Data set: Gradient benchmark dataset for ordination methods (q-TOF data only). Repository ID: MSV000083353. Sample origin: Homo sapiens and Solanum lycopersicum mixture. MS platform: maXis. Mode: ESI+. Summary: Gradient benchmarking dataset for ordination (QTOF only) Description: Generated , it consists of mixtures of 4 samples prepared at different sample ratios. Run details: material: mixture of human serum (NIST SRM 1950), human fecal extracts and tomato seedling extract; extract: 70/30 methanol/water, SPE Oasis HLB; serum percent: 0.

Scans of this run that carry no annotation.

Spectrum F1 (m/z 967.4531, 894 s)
strong: 799.529, 800.538 | medium: 355.072, 359.034, 360.027, 519.299, 521.297, 799.432, 801.546, 965.621 | weak: 306.137, 393.151, 835.497

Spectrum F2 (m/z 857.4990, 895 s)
strong: 799.533, 800.541 | medium: 321.253, 355.065, 519.292, 521.301, 522.296, 801.529 | weak: 107.085, 223.065, 278.986

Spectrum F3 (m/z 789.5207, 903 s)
strong: 184.072, 789.514 | medium: 511.289, 512.300, 533.266, 613.490, 787.528, 787.609 | weak: 185.078, 186.080, 216.012, 224.207, 237.118, 459.380, 486.279, 488.205, 506.285, 507.285, 511.209, 534.256, 608.561, 786.595

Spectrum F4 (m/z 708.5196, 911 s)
strong: 439.202, 495.266, 496.267, 551.327, 552.332, 607.393, 608.397, 663.459, 664.453 | medium: 440.193, 497.274, 553.336, 609.399 | weak: 113.060, 134.983, 263.235, 286.043, 383.149, 440.222, 495.352, 552.276, 599.476, 599.516, 665.445

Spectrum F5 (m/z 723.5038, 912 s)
strong: 685.435 | medium: 495.265, 496.272, 551.326, 552.338, 607.388, 663.453, 686.437 | weak: 439.204, 608.400, 664.451

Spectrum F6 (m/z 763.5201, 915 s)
strong: 184.073 | medium: 101.072, 185.078

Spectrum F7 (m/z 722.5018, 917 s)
strong: 495.264, 551.328, 607.389, 685.435 | medium: 439.201, 496.268, 552.331, 608.394, 663.455, 664.455 | weak: 553.335

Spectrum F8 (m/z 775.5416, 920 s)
strong: 775.534 | medium: 113.069, 123.118, 495.282, 496.296, 521.306, 522.316, 551.340, 629.476, 653.470, 661.502, 663.448 | weak: 312.257, 407.067

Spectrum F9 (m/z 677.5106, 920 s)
strong: 357.277, 358.285, 439.203, 495.266, 551.330, 607.391, 663.453, 677.508 | medium: 135.117, 147.121, 161.134, 215.183, 247.170, 261.183, 275.201, 339.274, 363.167, 435.280, 496.270, 552.337, 590.477, 591.486, 608.396, 664.452 | weak: 163.157, 229.200, 263.201, 265.249, 283.265, 301.252, 312.280, 440.207, 551.267, 659.497, 660.486, 675.508

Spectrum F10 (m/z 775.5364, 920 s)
strong: 775.535 | medium: 109.102, 184.074, 495.285, 521.307, 661.499 | weak: 149.129, 179.145, 184.046, 243.091, 311.256, 335.196, 496.294, 522.310, 551.333, 653.469, 719.500, 773.497

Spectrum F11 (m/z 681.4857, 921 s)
strong: 495.265, 496.271, 551.328, 552.329, 607.390, 663.453 | medium: 113.061, 301.253, 439.205, 553.335, 608.395, 609.399, 664.459, 665.461, 678.514 | weak: 205.154, 319.264, 383.143, 440.204, 497.278, 679.518

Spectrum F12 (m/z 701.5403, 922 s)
strong: 401.267, 402.271 | medium: 323.254, 698.538 | weak: 324.258, 599.497, 699.548

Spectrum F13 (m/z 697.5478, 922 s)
strong: 401.267, 697.542 | medium: 301.256, 319.264, 323.252, 417.262, 551.318, 599.499, 669.482 | weak: 145.096, 225.075, 243.202, 247.103, 281.136, 457.262, 495.253

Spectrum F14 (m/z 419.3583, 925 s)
strong: 153.055 | medium: 125.061, 154.061, 191.146, 262.048, 278.080, 419.357 | weak: 155.062, 251.121, 271.118, 361.233

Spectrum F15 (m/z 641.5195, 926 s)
strong: 641.515 | medium: 87.045, 111.080, 195.103, 323.251, 341.245, 639.310 | weak: 420.998

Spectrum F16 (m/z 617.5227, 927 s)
strong: 135.118, 337.271, 477.990, 540.005, 599.497, 617.516 | medium: 95.084, 107.083, 109.099, 119.087, 131.074, 137.134, 147.117, 149.134, 187.148, 191.178, 251.203, 261.218, 263.244, 289.254, 289.911, 331.953, 333.951, 335.257, 338.275, 339.288, 340.294, 393.973, 403.310, 413.973, 455.982, 475.994, 543.479, 558.008, 600.496, 615.143

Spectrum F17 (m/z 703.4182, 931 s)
strong: 321.240, 401.266, 402.269, 497.284, 645.363, 671.384, 672.382, 700.520, 701.519, 701.558 | medium: 109.102, 191.069, 191.143, 322.235, 355.066, 402.235, 439.208, 483.231, 495.252, 498.278, 594.464, 631.310, 641.525, 646.369, 647.356, 671.227, 673.390, 680.459, 685.391, 686.428, 689.398, 699.508, 701.425 | weak: 551.336, 627.372, 671.297

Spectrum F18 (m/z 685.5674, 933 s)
strong: 685.434 | medium: 685.551 | weak: 685.286

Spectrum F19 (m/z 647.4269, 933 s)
strong: 647.426 | medium: 93.071, 107.086, 123.045, 135.116, 147.121, 149.132, 185.093, 189.130, 225.167, 257.216, 423.171, 430.374, 476.374, 479.234, 480.252, 535.292, 576.374, 591.353, 645.458

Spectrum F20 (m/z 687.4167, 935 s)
strong: 685.434, 687.418 | medium: 685.552

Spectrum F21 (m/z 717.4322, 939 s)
strong: 497.277, 669.404, 670.407, 702.401, 703.407 | medium: 228.146, 402.289, 403.288, 416.306, 481.247, 498.285, 514.245, 515.251, 591.359, 613.358, 647.426, 655.387, 671.417, 687.414, 688.410, 704.408, 715.540, 717.423 | weak: 113.058, 137.094, 201.162, 359.285, 360.242, 401.287, 414.302, 417.309, 441.219, 614.340, 672.417, 702.248, 703.263

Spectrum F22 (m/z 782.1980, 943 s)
strong: 782.189 | medium: 184.074, 223.063, 299.065, 300.062, 301.060, 355.069, 356.070, 357.071, 358.066, 359.027, 360.028, 361.023 | weak: 167.055, 224.064, 225.061, 226.053, 227.044, 281.052, 283.047, 285.011, 286.009, 287.007, 288.006, 302.062, 343.017, 359.068, 362.027, 371.102, 372.100, 373.098, 374.104, 430.093, 431.084, 432.084, 446.117

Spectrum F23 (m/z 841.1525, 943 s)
strong: 781.187, 782.187, 783.187, 784.172 | medium: 178.120, 785.182 | weak: 133.083, 293.142, 338.168, 359.053, 367.133, 488.324, 542.138, 782.101, 783.087

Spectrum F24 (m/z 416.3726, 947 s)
strong: 150.068, 151.076, 152.082, 191.106 | medium: 119.084, 122.073, 123.079, 192.104 | weak: 187.079, 263.167

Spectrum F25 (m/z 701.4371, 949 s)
strong: 121.104, 131.084, 157.100, 211.058, 417.260, 643.519, 644.504, 671.383, 699.517

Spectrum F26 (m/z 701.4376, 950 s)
strong: 701.430 | weak: 149.129, 209.074, 265.104, 301.252, 320.084, 403.288, 573.305, 643.530, 644.521, 671.389, 699.415, 699.516

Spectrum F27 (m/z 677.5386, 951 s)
strong: 377.263, 378.266, 493.251, 549.309, 605.372, 677.531 | medium: 119.086, 323.254, 401.268, 437.183, 439.202, 451.208, 495.262, 496.271, 550.319, 551.321, 606.379, 661.437, 662.440 | weak: 125.022, 317.256, 361.240, 575.490, 605.201, 607.392, 617.509, 663.437

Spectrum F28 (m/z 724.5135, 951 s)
strong: 685.435, 686.441 | medium: 493.251, 495.264, 549.312, 551.322, 605.374, 606.376, 607.391, 608.387, 661.435, 680.453 | weak: 496.272, 550.315, 552.326, 662.422, 663.452, 679.461

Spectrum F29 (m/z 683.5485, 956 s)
strong: 495.264, 680.523, 683.541 | medium: 109.104, 216.920, 267.123, 309.255, 439.208, 496.271, 512.270, 551.328, 552.332, 553.344, 568.323, 573.487, 606.391, 607.397, 608.390, 663.458, 664.449, 681.555

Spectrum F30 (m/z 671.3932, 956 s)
strong: 195.104, 237.111, 277.260, 321.247, 377.268, 414.303, 547.416, 669.464, 669.548

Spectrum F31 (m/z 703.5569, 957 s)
strong: 403.284, 701.431 | medium: 404.293, 703.550 | weak: 439.201, 595.470, 635.469, 639.492, 701.534

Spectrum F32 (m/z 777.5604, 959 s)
strong: 356.078, 401.265, 497.309, 521.304, 522.308, 523.320, 775.444 | medium: 121.102, 251.160, 299.054, 337.281, 355.073, 355.182, 357.071, 359.260, 402.271, 418.270, 498.278, 498.313, 499.300, 639.512, 640.508, 669.417

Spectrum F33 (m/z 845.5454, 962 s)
strong: 777.550, 778.549, 779.556 | medium: 281.060, 313.274

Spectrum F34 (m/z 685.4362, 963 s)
strong: 685.436 | medium: 683.536 | weak: 131.082, 137.058, 181.085, 261.225, 497.271, 553.339, 574.496, 682.486, 682.559, 683.435

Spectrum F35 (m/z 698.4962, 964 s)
strong: 311.296, 403.281, 414.301, 533.417, 592.335, 695.512, 698.505

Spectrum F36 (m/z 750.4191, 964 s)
strong: 709.380, 710.383, 711.381 | medium: 712.385 | weak: 155.077, 223.092, 313.189, 627.424, 683.554

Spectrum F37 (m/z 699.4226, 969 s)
strong: 697.537, 699.416 | medium: 205.076, 401.269 | weak: 149.135, 199.145, 237.107, 251.136, 419.251, 595.381, 629.477

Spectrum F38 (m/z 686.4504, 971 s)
strong: 241.045, 313.269, 401.270, 407.314, 573.485, 574.482, 629.369, 629.487, 640.554, 683.530, 684.539, 684.624, 684.764 | medium: 297.077, 349.192

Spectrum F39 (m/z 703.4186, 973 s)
strong: 671.383, 672.388, 701.425 | medium: 483.226, 631.316, 645.364, 647.389, 655.350, 673.388, 685.394, 686.394 | weak: 121.097, 134.983, 277.063, 293.096, 481.245, 484.225, 573.487, 627.353, 646.355, 672.241, 700.426

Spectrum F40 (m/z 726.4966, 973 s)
strong: 647.422, 685.436, 686.438 | medium: 535.296, 591.363, 648.428, 687.445 | weak: 592.367, 599.503
